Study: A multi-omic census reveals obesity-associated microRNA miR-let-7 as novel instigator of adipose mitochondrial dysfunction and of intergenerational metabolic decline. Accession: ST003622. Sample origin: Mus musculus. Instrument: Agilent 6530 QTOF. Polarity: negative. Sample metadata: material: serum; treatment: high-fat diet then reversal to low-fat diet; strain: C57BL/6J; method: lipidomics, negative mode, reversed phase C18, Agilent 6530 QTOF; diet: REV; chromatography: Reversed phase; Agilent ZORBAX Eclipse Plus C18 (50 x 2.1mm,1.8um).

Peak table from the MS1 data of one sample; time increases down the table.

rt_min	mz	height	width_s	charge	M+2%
6.42	780.941	1.2e3	6	-	-
6.43	819.610	2.7e3	14	-	-
6.43	914.556	2.1e3	6	-	-
6.43	892.591	1.3e3	7	-	-
6.44	810.561	2.2e3	8	1	-
6.44	482.149	1.2e3	53	-	-
6.44	423.144	1.2e3	3	-	-
6.44	138.020	1.2e3	12	-	-
6.44	875.645	1.2e3	8	-	-
6.45	233.029	1.5e3	24	-	-
6.45	431.177	1.1e3	10	-	-
6.45	806.623	1.1e3	6	-	-
6.45	531.442	1.1e3	8	-	-
6.46	545.453	2.8e3	8	1	-
6.46	852.632	1.4e3	8	1	-
6.46	940.591	2.6e3	4	-	-
6.46	860.622	2.4e3	5	-	-
6.46	1022.572	2.2e3	6	1	-
6.46	319.229	1.3e3	21	-	-
6.47	1118.658	1.1e3	12	-	-
6.47	755.596	1.1e3	6	-	-
6.48	277.184	2.6e3	26	-	-
6.48	667.596	1.5e3	9	-	-
6.48	297.086	1.2e3	14	-	-
6.49	489.279	2.4e3	142	-	-
6.49	1036.645	1.7e3	14	-	-
6.49	283.036	1.7e3	4	-	-
6.49	221.006	1.1e3	4	-	-
6.50	916.573	1.8e3	8	1	-
6.50	998.567	1.5e3	8	1	-
6.50	134.046	1.5e3	82	-	-
6.50	652.586	1.2e3	14	-	-
6.50	530.462	1.1e3	18	-	-
6.50	217.164	1.1e3	4	-	-
6.50	899.653	1.1e3	17	-	-
6.51	800.561	1.9e3	8	1	-
6.51	337.230	1.8e3	28	-	-
6.51	269.091	1.7e3	10	-	-
6.51	537.016	1.1e3	18	-	-
6.51	860.635	2.7e3	5	-	-
6.51	101.001	2.0e3	30	-	-
6.51	253.030	1.6e3	5	-	-
6.51	454.115	1.1e3	18	-	-
6.52	1037.646	1.1e3	18	-	-
6.53	305.214	2.9e3	198	-	-
6.53	563.465	1.6e3	5	-	-
6.53	746.552	1.1e3	9	-	-
6.54	924.670	2.9e3	8	1	-
6.54	423.137	1.4e3	4	-	-
6.54	430.155	1.3e3	22	-	-
6.55	878.647	2.0e3	7	1	-
6.55	861.636	1.7e3	13	-	-
6.55	932.691	1.1e3	11	-	-
6.55	1002.643	1.1e3	7	-	-
6.56	113.070	2.7e3	17	-	-
6.56	622.476	2.6e3	15	1	-
6.56	225.010	1.7e3	12	-	-
6.56	802.574	1.5e3	8	-	-
6.56	792.858	1.3e3	17	-	-
6.56	520.910	1.2e3	22	-	-
6.56	978.643	2.1e3	7	1	-
6.56	449.000	1.1e3	15	-	-
6.56	365.264	1.1e3	5	-	-
6.57	138.019	1.2e3	15	-	-
6.57	311.164	1.1e3	4	-	-
6.58	319.229	1.4e3	53	-	-
6.59	772.638	1.1e3	10	-	-
6.60	1003.660	1.8e3	9	1	-
6.60	1085.669	1.4e3	9	1	-
6.60	297.081	1.3e3	15	-	-
6.61	203.031	1.6e3	7	-	-
6.61	822.626	1.2e3	9	-	-
6.61	171.136	1.1e3	5	-	-
6.61	771.636	2.4e3	8	-	-
6.61	581.429	2.2e3	7	1	44
6.61	1091.683	2.2e3	8	1	38
6.61	195.085	1.4e3	5	-	-
6.61	1173.690	1.2e3	7	1	-
6.61	470.031	1.1e3	25	-	-
6.62	869.653	2.2e3	12	-	-
6.62	283.031	1.8e3	5	-	-
6.62	294.178	1.5e3	29	-	-
6.62	300.010	1.5e3	5	-	-
6.62	926.682	1.5e3	5	-	-
6.62	1167.669	1.3e3	7	-	-
6.62	591.460	1.1e3	6	-	-
6.63	970.712	1.2e3	12	-	-
6.63	833.640	1.1e3	15	-	-
6.64	821.625	1.8e3	7	-	-
6.64	888.669	1.5e3	12	-	-
6.64	628.533	1.4e3	11	-	-
6.64	823.623	1.1e3	9	-	-
6.65	929.676	2.4e3	8	-	-
6.65	101.019	1.5e3	6	-	-
6.65	852.650	1.2e3	9	1	-
6.65	155.028	1.1e3	6	-	-
6.66	810.646	1.1e3	6	1	-
6.66	860.669	2.7e3	5	-	-
6.66	914.658	1.9e3	5	-	-
6.66	850.640	1.7e3	9	1	-
